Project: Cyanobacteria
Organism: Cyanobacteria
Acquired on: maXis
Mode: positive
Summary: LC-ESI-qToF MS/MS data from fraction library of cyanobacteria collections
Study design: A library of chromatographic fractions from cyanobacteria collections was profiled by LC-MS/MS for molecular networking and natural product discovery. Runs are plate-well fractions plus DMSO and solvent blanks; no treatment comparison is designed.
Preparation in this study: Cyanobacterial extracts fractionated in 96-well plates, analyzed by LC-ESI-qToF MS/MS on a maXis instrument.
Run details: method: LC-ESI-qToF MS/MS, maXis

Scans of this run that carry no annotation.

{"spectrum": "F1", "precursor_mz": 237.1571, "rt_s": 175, "data": [[83.019, 30], [132.091, 29], [162.972, 64], [163.082, 31], [188.015, 27], [189.085, 28], [195.116, 31], [197.022, 31], [199.997, 28], [235.129, 100]]}

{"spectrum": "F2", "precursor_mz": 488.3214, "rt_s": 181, "data": [[227.139, 27], [295.109, 29], [316.135, 31], [409.150, 33], [412.288, 27], [413.265, 100], [445.675, 26], [470.291, 47], [485.236, 90], [486.242, 60]]}

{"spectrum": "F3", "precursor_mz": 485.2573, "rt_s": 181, "data": [[309.165, 41], [370.711, 52], [386.657, 41], [412.278, 100], [413.267, 52], [414.265, 46], [430.294, 65], [448.304, 64], [466.316, 57], [470.287, 51]]}

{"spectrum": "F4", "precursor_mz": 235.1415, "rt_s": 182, "data": [[101.080, 68], [148.050, 67], [150.951, 68], [162.064, 75], [162.978, 100], [180.989, 80], [196.079, 66], [197.098, 72], [218.976, 75], [233.004, 80]]}

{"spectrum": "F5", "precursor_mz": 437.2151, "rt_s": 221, "data": [[107.090, 56], [156.093, 53], [229.156, 51], [276.066, 57], [282.913, 55], [283.941, 54], [301.895, 46], [408.686, 54], [418.940, 54], [435.199, 100]]}

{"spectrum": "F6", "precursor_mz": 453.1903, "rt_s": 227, "data": [[245.157, 67], [272.918, 100], [292.897, 69], [325.232, 73], [333.175, 65], [374.945, 80], [389.027, 73], [403.078, 73], [451.122, 65]]}

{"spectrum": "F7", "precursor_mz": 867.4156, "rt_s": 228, "data": [[437.124, 6], [437.196, 12], [453.168, 100], [454.170, 40], [455.166, 18], [455.503, 7], [566.233, 7], [604.225, 6], [630.268, 6], [693.707, 6]]}

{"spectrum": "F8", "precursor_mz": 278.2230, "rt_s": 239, "data": [[111.116, 76], [179.971, 64], [180.943, 76], [197.130, 67], [203.039, 73], [234.905, 76], [236.938, 100], [252.008, 74], [258.948, 66], [271.142, 71]]}

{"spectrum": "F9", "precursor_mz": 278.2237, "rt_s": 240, "data": [[133.076, 50], [149.056, 57], [162.980, 58], [183.975, 52], [209.077, 60], [230.915, 54], [235.968, 54], [240.992, 54], [254.936, 52], [263.200, 100]]}

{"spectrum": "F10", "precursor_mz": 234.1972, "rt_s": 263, "data": [[60.072, 43], [104.048, 39], [105.035, 100], [133.103, 37], [135.053, 40], [158.928, 38], [163.069, 37], [174.092, 44], [197.192, 37], [217.194, 55]]}

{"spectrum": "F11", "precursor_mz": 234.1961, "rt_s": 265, "data": [[105.033, 100], [122.061, 19], [136.044, 20], [137.093, 18], [158.121, 21], [170.938, 25], [185.096, 21], [187.105, 18], [222.751, 27], [224.156, 20]]}

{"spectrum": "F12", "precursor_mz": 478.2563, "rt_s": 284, "data": [[222.191, 85], [235.856, 93], [239.155, 90], [295.156, 75], [314.033, 74], [370.983, 75], [374.178, 100], [420.848, 75], [443.269, 79], [475.383, 75]]}

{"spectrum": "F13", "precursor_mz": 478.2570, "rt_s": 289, "data": [[137.063, 82], [311.773, 78], [317.211, 75], [336.989, 88], [339.075, 89], [370.774, 80], [405.163, 82], [474.326, 100]]}

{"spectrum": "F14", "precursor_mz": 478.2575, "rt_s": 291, "data": [[331.268, 67], [347.718, 63], [359.011, 59], [363.307, 56], [412.687, 62], [414.731, 60], [442.253, 69], [444.221, 58], [470.308, 59], [475.266, 100]]}

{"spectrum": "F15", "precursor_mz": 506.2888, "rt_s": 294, "data": [[228.121, 59], [267.993, 66], [288.926, 57], [344.043, 60], [355.945, 57], [381.983, 65], [382.387, 79], [383.181, 61], [395.669, 59], [504.285, 100]]}

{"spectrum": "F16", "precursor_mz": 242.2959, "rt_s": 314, "data": [[109.899, 47], [136.977, 43], [162.118, 41], [162.972, 100], [194.089, 46], [194.128, 38], [201.981, 38], [212.047, 57], [212.926, 43], [216.196, 43]]}

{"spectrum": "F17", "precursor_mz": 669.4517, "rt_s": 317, "data": [[227.130, 72], [277.182, 58], [363.186, 63], [535.048, 62], [597.331, 100], [598.681, 63], [603.859, 60], [604.989, 58], [607.703, 77], [666.793, 71]]}

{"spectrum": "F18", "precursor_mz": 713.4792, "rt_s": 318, "data": [[302.092, 95], [354.261, 93], [432.796, 83], [437.191, 90], [463.240, 86], [483.335, 86], [518.805, 83], [581.972, 100], [618.252, 91], [633.776, 90]]}

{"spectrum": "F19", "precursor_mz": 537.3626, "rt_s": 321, "data": [[170.093, 73], [273.096, 82], [361.202, 77], [439.162, 73], [460.021, 84], [463.652, 100], [477.026, 74], [479.258, 76], [485.315, 77], [518.552, 73]]}

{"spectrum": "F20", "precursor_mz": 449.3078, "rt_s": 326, "data": [[127.036, 64], [152.065, 56], [158.961, 67], [186.083, 57], [188.065, 72], [199.091, 100], [215.089, 67], [216.090, 65], [302.781, 72], [417.207, 58]]}

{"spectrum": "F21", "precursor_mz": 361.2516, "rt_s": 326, "data": [[57.939, 71], [148.991, 79], [188.964, 82], [213.876, 81], [231.908, 74], [268.055, 84], [295.208, 77], [307.055, 89], [314.069, 100], [315.007, 74]]}

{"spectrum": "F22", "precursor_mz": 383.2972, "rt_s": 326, "data": [[119.055, 9], [133.086, 11], [134.070, 8], [165.094, 17], [177.108, 9], [209.119, 11], [271.153, 100], [272.155, 25], [277.219, 22], [314.863, 8]]}

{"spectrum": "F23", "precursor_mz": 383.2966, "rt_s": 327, "data": [[121.065, 19], [133.083, 17], [165.091, 20], [166.095, 11], [177.109, 7], [199.893, 6], [233.192, 6], [253.148, 6], [271.154, 100], [272.157, 28]]}

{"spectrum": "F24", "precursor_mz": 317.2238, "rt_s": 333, "data": [[159.079, 24], [208.773, 25], [219.957, 24], [250.867, 25], [253.144, 23], [277.941, 26], [299.118, 26], [313.293, 29], [315.191, 44], [315.227, 100]]}

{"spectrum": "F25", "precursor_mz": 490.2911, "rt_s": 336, "data": [[135.056, 41], [232.030, 56], [239.892, 46], [288.923, 100], [311.173, 47], [365.138, 55], [383.169, 48], [401.166, 41], [435.504, 41], [442.204, 50]]}

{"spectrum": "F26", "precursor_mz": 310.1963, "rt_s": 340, "data": [[91.897, 93], [117.054, 76], [123.074, 100], [140.922, 71], [211.140, 76], [226.183, 78], [231.127, 78], [258.910, 83], [286.893, 75], [308.248, 81]]}

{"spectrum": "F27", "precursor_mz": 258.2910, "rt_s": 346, "data": [[90.112, 63], [110.106, 63], [117.100, 62], [180.095, 60], [207.186, 68], [211.898, 64], [212.150, 65], [214.916, 73], [237.113, 67], [256.300, 100]]}

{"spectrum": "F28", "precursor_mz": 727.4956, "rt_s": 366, "data": [[168.010, 98], [301.176, 98], [343.150, 98], [412.865, 100], [466.883, 88], [627.793, 96], [636.107, 94], [641.342, 92], [653.774, 85], [676.322, 98]]}

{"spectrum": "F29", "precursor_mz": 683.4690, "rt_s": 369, "data": [[226.952, 100], [236.902, 65], [248.226, 62], [347.162, 68], [435.228, 97], [488.862, 68], [537.817, 65], [578.798, 68], [598.335, 65], [674.744, 62]]}

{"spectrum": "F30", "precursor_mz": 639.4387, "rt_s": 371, "data": [[200.102, 67], [221.145, 84], [248.926, 81], [281.138, 73], [302.196, 78], [372.828, 62], [486.858, 100], [554.311, 67], [586.310, 62], [594.976, 63]]}

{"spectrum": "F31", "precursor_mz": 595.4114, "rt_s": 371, "data": [[138.099, 64], [226.955, 59], [229.120, 61], [394.850, 61], [427.866, 61], [427.899, 62], [488.405, 73], [509.258, 100], [524.294, 61], [537.310, 82]]}

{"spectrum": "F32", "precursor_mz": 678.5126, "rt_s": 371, "data": [[186.122, 72], [226.950, 87], [345.847, 67], [365.187, 85], [383.213, 100], [399.255, 70], [420.126, 67], [458.847, 88], [519.784, 72], [601.781, 70]]}

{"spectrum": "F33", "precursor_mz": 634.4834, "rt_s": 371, "data": [[165.090, 71], [214.184, 76], [290.708, 91], [388.800, 93], [503.142, 84], [522.833, 78], [566.133, 76], [569.115, 100], [618.449, 76], [632.936, 95]]}

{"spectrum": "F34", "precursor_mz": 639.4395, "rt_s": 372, "data": [[155.066, 65], [158.971, 83], [194.933, 64], [214.120, 82], [303.155, 70], [323.673, 71], [553.293, 100], [592.843, 83], [630.103, 65], [636.448, 71]]}

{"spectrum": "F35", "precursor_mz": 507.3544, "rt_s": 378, "data": [[112.052, 25], [155.067, 47], [199.097, 45], [405.366, 24], [421.218, 100], [422.253, 33], [425.170, 24], [441.164, 25], [462.237, 25], [504.803, 29]]}

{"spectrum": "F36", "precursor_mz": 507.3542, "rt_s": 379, "data": [[119.089, 49], [142.058, 44], [171.062, 100], [282.959, 46], [350.812, 47], [381.190, 48], [382.177, 46], [421.222, 70], [470.570, 52], [504.311, 43]]}

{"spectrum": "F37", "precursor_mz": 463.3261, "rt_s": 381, "data": [[112.050, 45], [145.106, 48], [156.078, 53], [199.106, 40], [232.130, 53], [321.186, 48], [377.197, 100], [434.867, 47], [436.862, 48], [445.400, 41]]}

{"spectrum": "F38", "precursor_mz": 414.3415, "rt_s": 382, "data": [[121.064, 19], [158.936, 8], [165.092, 19], [209.117, 9], [226.046, 8], [271.154, 100], [272.158, 23], [273.157, 11], [397.296, 31], [398.297, 10]]}

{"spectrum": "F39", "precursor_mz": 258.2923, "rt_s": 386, "data": [[112.005, 61], [113.135, 55], [189.161, 48], [213.160, 60], [227.126, 100], [236.140, 57], [238.190, 63], [239.260, 58], [248.894, 52], [256.300, 54]]}

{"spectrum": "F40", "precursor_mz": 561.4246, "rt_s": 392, "data": [[198.071, 55], [288.932, 86], [335.926, 53], [356.931, 53], [417.263, 55], [524.093, 51], [543.680, 56], [559.238, 100], [559.443, 92], [559.838, 60]]}

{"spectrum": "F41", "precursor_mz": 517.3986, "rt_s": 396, "data": [[158.925, 70], [175.148, 74], [223.149, 73], [226.955, 74], [235.128, 70], [287.972, 73], [293.124, 100], [336.341, 73], [368.349, 77], [438.851, 94]]}

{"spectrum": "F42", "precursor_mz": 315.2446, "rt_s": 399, "data": [[57.946, 73], [94.862, 73], [175.979, 78], [214.003, 67], [235.131, 67], [265.941, 100], [283.204, 58], [294.144, 75], [313.158, 61], [313.216, 87]]}

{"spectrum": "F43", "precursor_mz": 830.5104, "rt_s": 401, "data": [[134.999, 69], [243.942, 61], [606.814, 63], [646.337, 100], [647.342, 76], [708.359, 89], [712.979, 68], [732.384, 77], [746.765, 63], [755.754, 66]]}

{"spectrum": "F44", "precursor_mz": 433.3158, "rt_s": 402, "data": [[158.959, 66], [226.957, 63], [232.095, 89], [282.731, 84], [358.263, 67], [363.116, 63], [399.095, 79], [430.263, 70], [431.273, 100], [431.766, 86]]}

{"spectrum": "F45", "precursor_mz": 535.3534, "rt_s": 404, "data": [[158.970, 56], [184.068, 61], [214.084, 60], [263.143, 54], [282.145, 54], [363.172, 58], [390.331, 100], [413.505, 66], [415.182, 58], [460.884, 63]]}

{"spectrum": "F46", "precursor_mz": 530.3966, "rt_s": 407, "data": [[128.005, 96], [154.063, 86], [183.068, 92], [263.125, 84], [277.181, 90], [401.215, 84], [429.269, 96], [432.859, 100], [450.735, 90], [509.664, 88]]}

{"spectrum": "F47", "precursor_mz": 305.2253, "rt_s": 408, "data": [[107.964, 64], [146.152, 73], [187.110, 70], [188.077, 60], [200.173, 61], [205.119, 100], [213.255, 60], [252.143, 93], [259.130, 61], [294.208, 64]]}

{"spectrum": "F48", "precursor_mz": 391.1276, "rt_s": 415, "data": [[192.942, 19], [198.022, 17], [252.877, 16], [262.834, 21], [277.220, 16], [290.344, 19], [311.255, 21], [378.195, 17], [389.230, 100], [389.267, 56]]}

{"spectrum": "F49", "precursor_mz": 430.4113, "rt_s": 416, "data": [[135.119, 26], [171.059, 23], [235.274, 24], [294.137, 24], [311.300, 23], [339.898, 25], [363.230, 34], [391.105, 100], [402.273, 24], [427.280, 27]]}

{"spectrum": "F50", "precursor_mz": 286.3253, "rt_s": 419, "data": [[47.060, 13], [132.988, 23], [185.128, 10], [220.932, 12], [234.143, 14], [247.019, 12], [251.237, 13], [266.706, 12], [284.298, 26], [284.329, 100]]}

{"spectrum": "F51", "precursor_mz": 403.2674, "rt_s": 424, "data": [[113.096, 76], [123.078, 78], [158.060, 83], [175.117, 93], [321.240, 90], [341.367, 86], [356.063, 76], [360.257, 100], [400.340, 83], [401.151, 85]]}

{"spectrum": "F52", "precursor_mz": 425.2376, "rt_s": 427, "data": [[189.018, 68], [220.935, 88], [222.935, 57], [288.918, 100], [345.964, 59], [356.217, 61], [359.141, 62], [365.194, 61], [411.314, 58], [423.246, 66]]}

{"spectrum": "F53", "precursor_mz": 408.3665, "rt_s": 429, "data": [[158.970, 36], [271.152, 56], [343.193, 36], [346.975, 31], [369.417, 29], [393.678, 42], [405.264, 57], [406.213, 100], [406.242, 35], [406.327, 56]]}

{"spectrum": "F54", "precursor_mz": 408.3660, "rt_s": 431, "data": [[271.149, 47], [275.183, 28], [295.133, 28], [319.958, 30], [339.256, 29], [360.898, 27], [383.066, 31], [405.211, 31], [406.325, 100], [406.711, 29]]}

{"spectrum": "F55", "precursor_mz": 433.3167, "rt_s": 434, "data": [[62.039, 38], [93.089, 37], [201.092, 47], [226.949, 100], [249.113, 37], [260.760, 43], [362.930, 56], [367.989, 41], [399.337, 36], [431.280, 46]]}

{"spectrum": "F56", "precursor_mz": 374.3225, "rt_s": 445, "data": [[144.071, 57], [195.118, 60], [220.931, 100], [232.951, 48], [237.030, 47], [241.079, 54], [265.003, 48], [313.207, 54], [352.684, 49], [372.167, 60]]}

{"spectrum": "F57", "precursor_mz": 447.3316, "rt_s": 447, "data": [[147.121, 56], [199.021, 57], [221.141, 53], [226.951, 79], [243.947, 50], [266.889, 51], [282.273, 51], [390.205, 50], [429.324, 52], [445.279, 100]]}

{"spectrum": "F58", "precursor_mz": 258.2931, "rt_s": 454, "data": [[115.078, 22], [123.008, 19], [130.113, 18], [133.099, 19], [180.988, 18], [184.096, 23], [189.982, 17], [197.030, 20], [223.111, 22], [256.261, 100]]}

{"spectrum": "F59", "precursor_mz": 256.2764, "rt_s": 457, "data": [[149.134, 73], [171.012, 100], [186.996, 78], [191.789, 75], [191.943, 78], [212.135, 82], [213.166, 94], [214.910, 97], [224.114, 85], [233.060, 75]]}

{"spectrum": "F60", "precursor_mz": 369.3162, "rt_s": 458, "data": [[95.087, 38], [139.076, 35], [317.051, 46], [326.217, 54], [327.230, 41], [328.076, 49], [328.217, 34], [360.142, 39], [367.232, 60], [367.281, 100]]}

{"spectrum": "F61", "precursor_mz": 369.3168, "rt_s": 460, "data": [[133.103, 9], [172.119, 7], [173.111, 7], [217.857, 7], [225.160, 7], [301.177, 7], [301.693, 8], [326.229, 7], [367.238, 100], [367.285, 10]]}

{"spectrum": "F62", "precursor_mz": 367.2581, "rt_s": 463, "data": [[163.109, 64], [172.125, 60], [191.888, 57], [194.044, 57], [250.938, 58], [269.989, 67], [325.211, 100], [339.228, 64], [343.220, 86], [343.765, 57]]}

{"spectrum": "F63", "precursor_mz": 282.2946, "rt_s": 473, "data": [[114.091, 76], [125.133, 28], [139.111, 44], [197.032, 29], [198.188, 47], [220.012, 31], [240.235, 35], [247.245, 97], [248.245, 37], [265.253, 100]]}

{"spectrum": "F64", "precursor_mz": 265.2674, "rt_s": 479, "data": [[135.053, 16], [137.095, 4], [203.140, 4], [212.142, 6], [223.947, 4], [242.869, 7], [244.871, 7], [263.126, 100], [263.161, 10], [263.195, 4]]}

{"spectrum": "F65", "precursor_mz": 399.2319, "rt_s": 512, "data": [[254.903, 100], [276.727, 75], [288.924, 67], [304.822, 78], [325.169, 86], [353.832, 81], [356.251, 92], [360.334, 60], [397.149, 71], [397.188, 65]]}

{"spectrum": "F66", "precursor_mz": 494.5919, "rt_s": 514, "data": [[200.889, 63], [218.083, 67], [243.116, 64], [288.918, 100], [308.893, 67], [347.794, 70], [373.726, 80], [384.794, 64], [427.304, 67], [471.920, 64]]}

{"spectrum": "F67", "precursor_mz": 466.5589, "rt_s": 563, "data": [[99.126, 51], [141.163, 50], [184.882, 55], [226.949, 100], [242.294, 68], [337.094, 51], [396.257, 51], [405.452, 57], [463.777, 51], [464.330, 54]]}

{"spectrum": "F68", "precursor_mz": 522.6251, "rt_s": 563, "data": [[79.945, 68], [133.094, 64], [243.175, 74], [270.319, 100], [320.867, 58], [477.388, 60], [478.541, 57], [478.863, 55], [506.515, 53], [520.589, 70]]}

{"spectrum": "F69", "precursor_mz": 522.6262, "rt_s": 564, "data": [[184.889, 99], [234.899, 61], [236.139, 64], [252.882, 96], [320.875, 68], [330.738, 60], [356.755, 65], [389.199, 58], [519.389, 60], [520.577, 100]]}

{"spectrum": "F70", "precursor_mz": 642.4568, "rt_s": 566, "data": [[188.105, 51], [221.138, 53], [255.142, 59], [289.927, 62], [424.906, 66], [553.069, 56], [631.421, 57], [639.374, 76], [639.948, 100], [640.611, 52]]}

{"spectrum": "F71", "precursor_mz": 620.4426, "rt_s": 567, "data": [[158.967, 100], [226.949, 65], [263.123, 56], [485.006, 40], [553.940, 48], [585.451, 44], [604.419, 53], [617.339, 41], [617.370, 42], [618.432, 77]]}

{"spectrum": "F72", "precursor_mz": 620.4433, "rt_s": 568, "data": [[131.013, 38], [226.953, 48], [235.134, 33], [340.373, 44], [486.861, 42], [522.595, 36], [616.698, 43], [617.428, 47], [617.934, 63], [618.436, 100]]}

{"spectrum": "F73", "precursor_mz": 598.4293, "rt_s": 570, "data": [[226.947, 95], [243.182, 59], [270.120, 46], [288.922, 73], [430.907, 64], [567.369, 53], [587.915, 58], [595.384, 49], [595.913, 57], [596.414, 100]]}

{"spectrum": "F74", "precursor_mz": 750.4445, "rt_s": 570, "data": [[173.129, 9], [196.070, 10], [351.804, 10], [360.090, 12], [406.966, 9], [450.787, 9], [693.351, 15], [709.378, 100], [710.389, 35], [711.376, 65]]}

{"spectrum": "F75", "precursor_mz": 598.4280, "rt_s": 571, "data": [[226.960, 64], [362.924, 100], [363.925, 32], [394.869, 28], [430.910, 59], [587.412, 34], [595.378, 29], [595.924, 75], [596.383, 31], [596.428, 50]]}

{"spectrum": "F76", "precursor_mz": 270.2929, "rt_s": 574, "data": [[100.024, 55], [119.091, 87], [143.959, 67], [143.983, 70], [155.117, 61], [169.054, 55], [203.887, 62], [227.240, 67], [237.177, 61], [251.197, 100]]}

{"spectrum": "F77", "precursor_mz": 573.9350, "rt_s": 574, "data": [[102.066, 70], [166.093, 60], [192.073, 60], [317.870, 65], [336.262, 64], [352.894, 57], [371.166, 100], [475.213, 57], [520.704, 62], [561.836, 62]]}

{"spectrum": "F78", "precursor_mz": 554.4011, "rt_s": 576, "data": [[257.190, 55], [294.940, 59], [417.234, 59], [516.757, 57], [543.903, 73], [551.830, 56], [552.333, 55], [552.391, 100], [552.567, 64], [552.607, 76]]}

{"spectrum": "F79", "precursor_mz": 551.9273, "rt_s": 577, "data": [[230.903, 88], [265.169, 100], [267.211, 98], [289.924, 86], [337.255, 88], [416.316, 84], [518.350, 98], [529.400, 86], [544.399, 84], [549.382, 88]]}

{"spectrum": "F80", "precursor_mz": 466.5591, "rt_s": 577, "data": [[181.200, 64], [223.243, 62], [226.953, 62], [242.285, 100], [315.194, 75], [353.800, 68], [398.889, 67], [419.273, 62], [463.333, 64], [464.369, 92]]}

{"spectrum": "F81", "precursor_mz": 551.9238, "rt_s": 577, "data": [[175.136, 62], [330.236, 76], [365.910, 64], [387.380, 74], [441.294, 79], [496.570, 69], [526.387, 79], [541.418, 67], [543.378, 100], [548.558, 76]]}

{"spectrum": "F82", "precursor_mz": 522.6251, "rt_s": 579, "data": [[184.896, 57], [210.117, 56], [214.913, 54], [255.139, 47], [270.312, 50], [315.271, 53], [320.854, 76], [388.864, 48], [517.793, 56], [520.583, 100]]}

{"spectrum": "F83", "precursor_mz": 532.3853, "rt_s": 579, "data": [[226.952, 64], [277.142, 42], [362.950, 41], [443.214, 39], [447.793, 40], [477.894, 53], [529.867, 47], [530.385, 46], [530.531, 100], [530.877, 44]]}

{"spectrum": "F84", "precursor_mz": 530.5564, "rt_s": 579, "data": [[189.144, 54], [226.953, 79], [276.867, 53], [323.182, 60], [345.099, 54], [362.931, 64], [395.228, 66], [465.022, 60], [527.389, 75], [528.393, 100]]}

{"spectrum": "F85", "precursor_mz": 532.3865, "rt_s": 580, "data": [[158.962, 29], [226.948, 27], [254.142, 23], [329.240, 34], [451.810, 26], [489.244, 25], [496.337, 29], [521.883, 28], [530.378, 48], [530.530, 100]]}

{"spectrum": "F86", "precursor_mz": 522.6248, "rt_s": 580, "data": [[173.163, 53], [184.890, 100], [185.888, 42], [262.928, 38], [340.941, 54], [411.809, 46], [480.485, 54], [517.675, 42], [520.200, 47], [520.581, 55]]}

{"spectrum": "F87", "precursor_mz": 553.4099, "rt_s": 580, "data": [[158.968, 71], [178.116, 66], [272.191, 68], [506.821, 69], [528.492, 68], [536.091, 85], [538.721, 68], [543.393, 68], [550.612, 100], [551.356, 97]]}

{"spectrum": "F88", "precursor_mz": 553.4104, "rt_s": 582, "data": [[135.002, 70], [166.093, 81], [226.951, 72], [233.161, 79], [247.016, 72], [313.288, 93], [457.364, 100], [473.016, 72], [551.361, 91], [551.534, 76]]}

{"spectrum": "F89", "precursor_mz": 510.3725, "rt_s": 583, "data": [[125.080, 8], [211.064, 7], [254.136, 7], [284.295, 11], [309.181, 7], [413.260, 9], [426.673, 7], [468.350, 7], [492.565, 9], [508.579, 100]]}

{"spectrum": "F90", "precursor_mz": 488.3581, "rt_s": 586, "data": [[223.039, 69], [277.174, 60], [314.258, 65], [339.194, 51], [429.245, 52], [442.807, 53], [485.067, 77], [485.344, 61], [485.852, 52], [486.501, 100]]}

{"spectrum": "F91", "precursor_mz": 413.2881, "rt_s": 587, "data": [[186.218, 21], [229.031, 21], [245.062, 17], [343.134, 23], [354.319, 18], [371.163, 40], [375.197, 20], [394.407, 23], [410.468, 87], [411.474, 100]]}

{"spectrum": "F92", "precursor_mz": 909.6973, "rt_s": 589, "data": [[226.953, 100], [356.901, 38], [362.925, 57], [430.914, 55], [566.884, 45], [634.879, 48], [649.407, 42], [769.744, 42], [770.847, 48], [886.249, 41]]}

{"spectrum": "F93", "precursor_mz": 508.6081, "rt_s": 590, "data": [[142.065, 98], [235.174, 100], [238.958, 98], [262.853, 92], [270.310, 98], [288.921, 98], [413.271, 94], [443.796, 92], [459.685, 96], [506.319, 90]]}

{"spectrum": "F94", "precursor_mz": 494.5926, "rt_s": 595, "data": [[123.036, 34], [226.949, 84], [265.116, 32], [266.147, 29], [288.918, 100], [362.939, 39], [381.452, 31], [453.795, 44], [480.558, 31], [492.541, 39]]}

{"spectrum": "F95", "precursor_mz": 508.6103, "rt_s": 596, "data": [[112.885, 54], [133.981, 55], [184.890, 48], [226.953, 62], [371.164, 100], [374.883, 48], [484.300, 48], [499.891, 49], [505.434, 51], [506.555, 68]]}

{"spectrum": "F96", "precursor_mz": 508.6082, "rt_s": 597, "data": [[256.263, 85], [270.323, 68], [287.192, 89], [312.334, 83], [371.160, 83], [473.704, 71], [505.416, 100], [505.482, 71], [506.471, 77], [506.659, 77]]}

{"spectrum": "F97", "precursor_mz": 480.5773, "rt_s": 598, "data": [[172.117, 66], [184.889, 100], [237.109, 86], [256.275, 78], [280.974, 72], [318.004, 88], [357.153, 71], [413.271, 71], [444.314, 81], [444.811, 78]]}

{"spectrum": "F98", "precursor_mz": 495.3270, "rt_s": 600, "data": [[158.963, 60], [226.951, 100], [288.921, 23], [360.325, 18], [362.922, 19], [413.265, 22], [430.911, 38], [471.826, 16], [492.541, 17], [493.560, 16]]}

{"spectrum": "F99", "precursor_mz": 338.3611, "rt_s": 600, "data": [[114.091, 26], [125.136, 22], [135.117, 24], [142.124, 34], [198.186, 24], [282.306, 25], [303.302, 43], [304.311, 38], [321.314, 100], [322.320, 39]]}

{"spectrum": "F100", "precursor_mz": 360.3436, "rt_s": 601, "data": [[55.025, 35], [158.963, 100], [158.992, 37], [167.986, 44], [226.948, 100], [263.117, 37], [292.154, 38], [312.869, 43], [335.820, 42], [342.209, 34]]}

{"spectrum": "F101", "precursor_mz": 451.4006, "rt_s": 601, "data": [[109.101, 18], [137.097, 22], [178.995, 16], [259.040, 21], [290.934, 16], [352.834, 16], [373.165, 20], [385.181, 30], [413.266, 100], [434.272, 22]]}

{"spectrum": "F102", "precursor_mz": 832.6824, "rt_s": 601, "data": [[286.990, 8], [360.319, 7], [374.893, 6], [494.569, 8], [495.299, 100], [495.570, 9], [496.307, 29], [497.305, 11], [634.874, 9], [755.801, 6]]}

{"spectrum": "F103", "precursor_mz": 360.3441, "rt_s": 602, "data": [[158.963, 66], [159.000, 13], [170.921, 15], [223.994, 12], [226.952, 100], [291.154, 16], [321.862, 15], [358.158, 13], [358.364, 12], [358.662, 14]]}

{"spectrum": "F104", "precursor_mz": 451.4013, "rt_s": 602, "data": [[166.126, 31], [242.920, 37], [268.836, 37], [328.169, 32], [376.215, 32], [409.223, 35], [413.263, 100], [414.269, 51], [436.423, 36], [448.445, 33]]}

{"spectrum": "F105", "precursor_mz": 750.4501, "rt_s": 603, "data": [[413.264, 19], [414.268, 5], [430.918, 3], [695.344, 4], [709.379, 100], [710.383, 60], [711.378, 75], [712.382, 18], [713.388, 5], [746.846, 4]]}

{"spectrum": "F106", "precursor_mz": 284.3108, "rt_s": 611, "data": [[102.096, 83], [112.895, 96], [133.114, 89], [155.985, 91], [196.982, 100], [201.106, 82], [202.004, 85], [213.191, 96], [218.118, 96], [259.229, 83]]}

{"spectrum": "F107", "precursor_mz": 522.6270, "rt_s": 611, "data": [[109.099, 61], [184.890, 70], [239.745, 51], [252.896, 50], [267.158, 53], [270.314, 85], [320.867, 53], [388.848, 66], [415.178, 51], [520.582, 100]]}

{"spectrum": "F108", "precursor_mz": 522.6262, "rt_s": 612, "data": [[184.892, 68], [226.952, 71], [252.881, 93], [270.317, 55], [388.852, 100], [474.322, 50], [481.285, 54], [488.833, 53], [517.465, 49], [520.581, 84]]}

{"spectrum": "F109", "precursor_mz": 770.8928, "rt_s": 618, "data": [[226.952, 100], [294.932, 9], [362.926, 14], [417.013, 11], [430.913, 29], [498.902, 66], [566.888, 38], [567.908, 9], [624.830, 10], [634.876, 23]]}

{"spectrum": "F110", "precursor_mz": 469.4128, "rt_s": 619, "data": [[166.093, 13], [184.889, 19], [210.982, 14], [444.142, 12], [466.307, 12], [466.355, 12], [466.533, 100], [466.826, 12], [467.333, 12], [467.538, 80]]}

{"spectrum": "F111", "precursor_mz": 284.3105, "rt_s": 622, "data": [[104.019, 90], [155.127, 63], [167.179, 78], [200.987, 81], [213.086, 75], [236.934, 68], [244.884, 63], [264.132, 90], [266.292, 100], [268.300, 80]]}

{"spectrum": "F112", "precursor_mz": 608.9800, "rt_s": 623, "data": [[158.966, 69], [187.083, 45], [226.948, 100], [271.882, 55], [272.207, 49], [283.273, 45], [308.897, 41], [496.448, 48], [566.925, 42], [606.419, 52]]}

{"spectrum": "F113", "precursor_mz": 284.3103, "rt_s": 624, "data": [[99.050, 55], [154.048, 53], [199.916, 57], [201.041, 52], [201.964, 66], [218.997, 53], [243.885, 100], [244.899, 65], [263.905, 55], [282.280, 57]]}

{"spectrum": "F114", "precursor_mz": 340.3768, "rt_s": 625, "data": [[125.104, 40], [175.166, 36], [240.226, 36], [268.261, 33], [293.842, 36], [296.300, 31], [299.791, 31], [312.815, 41], [323.327, 37], [338.337, 100]]}

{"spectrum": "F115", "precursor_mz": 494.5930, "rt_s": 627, "data": [[156.989, 30], [188.107, 21], [226.954, 100], [242.283, 34], [270.313, 54], [307.223, 22], [375.366, 20], [430.905, 26], [439.350, 25], [492.401, 24]]}

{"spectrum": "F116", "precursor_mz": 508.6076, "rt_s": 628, "data": [[237.060, 60], [247.732, 65], [256.258, 58], [282.312, 81], [304.884, 58], [308.887, 58], [345.045, 62], [439.153, 100], [442.308, 67], [506.568, 85]]}

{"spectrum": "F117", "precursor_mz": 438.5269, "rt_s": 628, "data": [[162.083, 94], [224.113, 88], [253.874, 88], [277.200, 98], [290.078, 80], [301.205, 86], [373.168, 88], [394.891, 80], [436.439, 78], [436.483, 100]]}

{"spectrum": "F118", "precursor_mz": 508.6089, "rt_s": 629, "data": [[113.132, 61], [254.147, 84], [256.265, 63], [256.300, 66], [340.360, 70], [371.159, 100], [476.792, 64], [494.508, 69], [506.412, 70], [506.476, 63]]}
